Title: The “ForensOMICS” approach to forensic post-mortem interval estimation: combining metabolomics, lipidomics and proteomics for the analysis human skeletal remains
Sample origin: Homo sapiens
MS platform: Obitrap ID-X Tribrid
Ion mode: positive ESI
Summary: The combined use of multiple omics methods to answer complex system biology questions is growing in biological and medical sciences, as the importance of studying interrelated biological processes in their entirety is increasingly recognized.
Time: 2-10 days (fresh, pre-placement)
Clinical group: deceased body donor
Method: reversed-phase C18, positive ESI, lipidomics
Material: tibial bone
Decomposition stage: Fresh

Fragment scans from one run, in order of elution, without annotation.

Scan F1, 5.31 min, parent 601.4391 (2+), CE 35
173.4588(4);
291.1928(3);
603.4593(100)

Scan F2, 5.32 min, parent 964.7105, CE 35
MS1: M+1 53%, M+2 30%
123.1257(16);
133.0856(100);
135.8199(16);
177.1117(45);
210.2674(19);
307.3050(22);
421.9901(31);
667.4538(37);
669.4703(56);
863.7515(24);
877.6177(36);
948.6951(29)

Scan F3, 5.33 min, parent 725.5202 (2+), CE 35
131.0698(11);
133.0856(100);
173.4540(36);
173.4635(78);
175.0965(14);
177.1120(43);
221.1382(28);
265.1644(14);
309.1919(11);
341.3397(11);
717.5052(18);
960.5880(12);
1169.8518(14);
1246.0818(10)

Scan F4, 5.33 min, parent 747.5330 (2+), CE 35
133.0856(61);
146.2090(7);
173.4594(100);
177.1119(30);
299.6188(6);
449.7833(8);
459.2811(8);
603.1501(7);
620.1492(8);
730.5378(9);
876.2056(7);
1337.7161(7)

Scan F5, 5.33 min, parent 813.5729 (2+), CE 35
173.4571(100);
173.4662(18);
177.1119(26);
201.3637(9);
227.2003(43);
236.1758(9);
278.1875(9);
418.3705(9);
422.2188(10);
431.6469(9);
813.5805(43);
977.0841(11);
1061.7281(11);
1144.7295(10)

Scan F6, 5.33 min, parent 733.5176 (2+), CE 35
131.0701(13);
133.0856(94);
173.4575(100);
177.1118(36);
184.0732(32);
221.1380(25);
313.3102(20);
357.3357(11);
397.2426(12);
450.2056(10);
927.7338(10);
1141.8306(11);
1184.8442(11);
1187.4122(10)

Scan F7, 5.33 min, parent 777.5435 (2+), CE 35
133.0857(100);
147.3444(17);
147.3547(41);
147.3643(22);
147.3750(17);
173.4582(88);
177.1121(47);
199.1249(17);
221.1382(20);
265.1628(17);
357.3362(17);
507.3552(16);
714.0193(15);
893.4260(16)

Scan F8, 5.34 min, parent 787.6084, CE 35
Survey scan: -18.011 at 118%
162.8116(34);
184.0728(45);
189.1121(36);
205.2615(31);
215.0430(31);
227.1274(100);
294.0569(36);
318.1603(38);
409.7514(36);
484.3716(57);
493.3456(45);
496.3330(44);
548.4719(50);
718.5613(42)

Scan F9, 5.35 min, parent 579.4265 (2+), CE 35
117.0908(9);
133.0856(100);
173.4555(22);
173.4649(20);
175.0962(9);
177.1120(45);
199.1248(24);
221.1383(25);
243.1512(9);
313.3107(15);
357.3366(12);
450.2751(9);
696.4353(9);
921.6914(10)

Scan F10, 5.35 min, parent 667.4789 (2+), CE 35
133.0856(100);
147.3491(12);
147.3597(19);
173.4610(43);
177.1118(55);
199.1252(16);
221.1381(44);
313.3101(20);
339.2899(12);
353.2187(13);
357.3366(17);
533.4191(16);
667.4817(16);
916.5717(14)

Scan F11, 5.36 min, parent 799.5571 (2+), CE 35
133.0855(31);
173.4568(21);
173.4660(6);
177.1115(13);
184.0730(7);
221.1378(9);
313.2740(3);
313.3100(4);
543.3272(8);
576.5044(4);
627.4560(3);
711.4808(4);
799.5655(100);
1005.6257(3)

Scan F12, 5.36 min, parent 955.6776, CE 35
109.1010(4);
297.0251(3);
332.2188(3);
335.7813(3);
410.6602(3);
467.3726(5);
468.3777(5);
607.4869(3);
611.6093(3);
645.4673(3);
699.4456(4);
867.5886(7);
937.6754(4);
955.6802(100)

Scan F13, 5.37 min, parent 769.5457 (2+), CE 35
133.0856(60);
173.4614(100);
177.1120(41);
221.1379(33);
341.3420(11);
353.2175(14);
546.5817(12);
579.4707(11);
653.4947(11);
665.5152(12);
769.5490(38);
1212.8749(11);
1389.9818(15);
1475.0782(12)

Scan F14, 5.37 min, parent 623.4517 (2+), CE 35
133.0855(11);
147.3487(3);
147.3588(7);
155.1063(5);
173.4577(11);
177.1118(5);
223.2054(3);
279.2318(7);
311.2578(17);
313.3099(4);
325.2371(7);
339.2894(12);
353.2685(9);
589.4823(100)

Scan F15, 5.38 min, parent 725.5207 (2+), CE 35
131.0698(9);
133.0857(100);
173.4541(24);
173.4636(55);
175.0959(10);
177.1119(52);
221.1383(23);
229.6514(10);
243.1510(10);
283.1750(10);
341.3419(12);
717.5096(11);
992.7493(10);
1256.9139(10)

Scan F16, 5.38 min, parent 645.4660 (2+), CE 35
133.0856(4);
173.4536(4);
173.4632(11);
303.1569(2);
335.2196(3);
391.2462(2);
517.3883(3);
529.3869(4);
547.3972(3);
559.3964(100);
629.4749(22);
630.4817(4);
647.4842(59)

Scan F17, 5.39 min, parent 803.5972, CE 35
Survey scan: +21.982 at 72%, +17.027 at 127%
99.9039(3);
124.9997(5);
135.9389(3);
184.0732(77);
185.0768(9);
367.1834(4);
510.9485(4);
731.9402(4);
803.5958(100)

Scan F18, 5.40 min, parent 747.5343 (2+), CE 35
131.0700(12);
133.0857(100);
147.3616(10);
173.4610(23);
175.0965(8);
177.1119(47);
199.1250(12);
221.1382(24);
309.1905(10);
341.3414(14);
385.3682(13);
730.5391(10);
739.0205(10);
1257.9014(9)

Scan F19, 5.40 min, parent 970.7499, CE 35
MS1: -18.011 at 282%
98.9531(49);
102.9869(50);
160.1708(82);
174.9295(74);
182.9559(75);
292.2740(81);
308.7045(77);
315.7227(75);
395.1053(79);
510.2133(93);
762.5940(96);
768.5902(100)

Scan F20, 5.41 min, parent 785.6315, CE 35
87.0440(40);
89.0597(47);
91.0197(38);
95.0854(48);
101.0599(44);
117.0905(47);
133.0860(48);
180.1754(63);
184.0735(100);
297.3658(76);
407.2690(67);
535.2729(69)

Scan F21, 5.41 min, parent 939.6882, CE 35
95.0855(44);
338.4112(89);
627.4600(100);
668.7719(93);
937.7570(87)

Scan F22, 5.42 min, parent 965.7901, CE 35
107.8632(16);
120.0980(22);
133.0857(100);
135.9795(22);
139.8334(22);
177.1122(29);
230.0003(30);
250.0746(27);
313.3093(41);
331.7713(28);
655.4936(54);
669.4700(50);
848.3814(34)

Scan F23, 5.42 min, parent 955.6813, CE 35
100.8838(3);
115.9440(3);
121.9465(3);
159.9295(3);
266.1612(4);
301.1447(4);
328.6824(4);
337.7145(4);
382.2090(4);
395.2792(4);
713.4613(5);
755.2778(4);
779.7769(5);
955.6810(100)

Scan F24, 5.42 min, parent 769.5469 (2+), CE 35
133.0858(100);
147.3498(12);
147.3598(18);
173.4619(41);
177.1119(48);
221.1383(26);
265.1646(12);
309.1906(12);
341.3416(23);
385.3687(14);
455.3370(19);
717.5660(15);
761.5369(13);
769.5533(12)

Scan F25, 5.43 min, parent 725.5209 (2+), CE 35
133.0856(100);
134.0891(16);
173.4536(11);
173.4627(62);
177.1119(44);
178.1154(9);
199.1246(11);
221.1382(21);
341.3421(14);
385.3695(12);
718.0106(10);
1169.8539(10);
1213.8799(11);
1301.9287(9)

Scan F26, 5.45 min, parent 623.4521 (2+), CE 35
121.1008(3);
133.0856(16);
155.1063(5);
173.4609(16);
177.1118(7);
221.1380(4);
223.2050(3);
251.2002(9);
279.2318(4);
311.2575(7);
325.2372(13);
339.2894(20);
353.2675(4);
589.4821(100)

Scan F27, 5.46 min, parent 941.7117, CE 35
164.1155(61);
183.9125(64);
226.0251(60);
418.3760(78);
537.2322(87);
542.2533(87);
628.8246(82);
687.4775(100);
841.5991(85);
901.6675(85)

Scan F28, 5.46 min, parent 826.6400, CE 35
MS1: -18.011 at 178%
89.0596(4);
106.0633(4);
124.9996(8);
133.0859(10);
150.0528(6);
153.9346(5);
177.1113(6);
180.1030(5);
184.0732(100);
185.0768(9);
314.8399(7);
527.5135(7);
538.3812(13);
719.3614(7)

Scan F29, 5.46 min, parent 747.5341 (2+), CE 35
133.0857(100);
147.3517(10);
147.3617(17);
173.4546(16);
173.4640(26);
177.1120(57);
199.1249(9);
221.1381(25);
309.1909(13);
341.3419(17);
385.3683(12);
872.5363(8);
1168.8516(13);
1169.8391(8)

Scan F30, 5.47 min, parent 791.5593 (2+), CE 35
133.0857(64);
173.4536(21);
173.4627(100);
177.1116(25);
227.2003(24);
242.9714(10);
275.4380(10);
371.6449(11);
382.3566(10);
445.3741(11);
508.2064(11);
681.6645(10);
910.9717(10);
1111.7982(11)
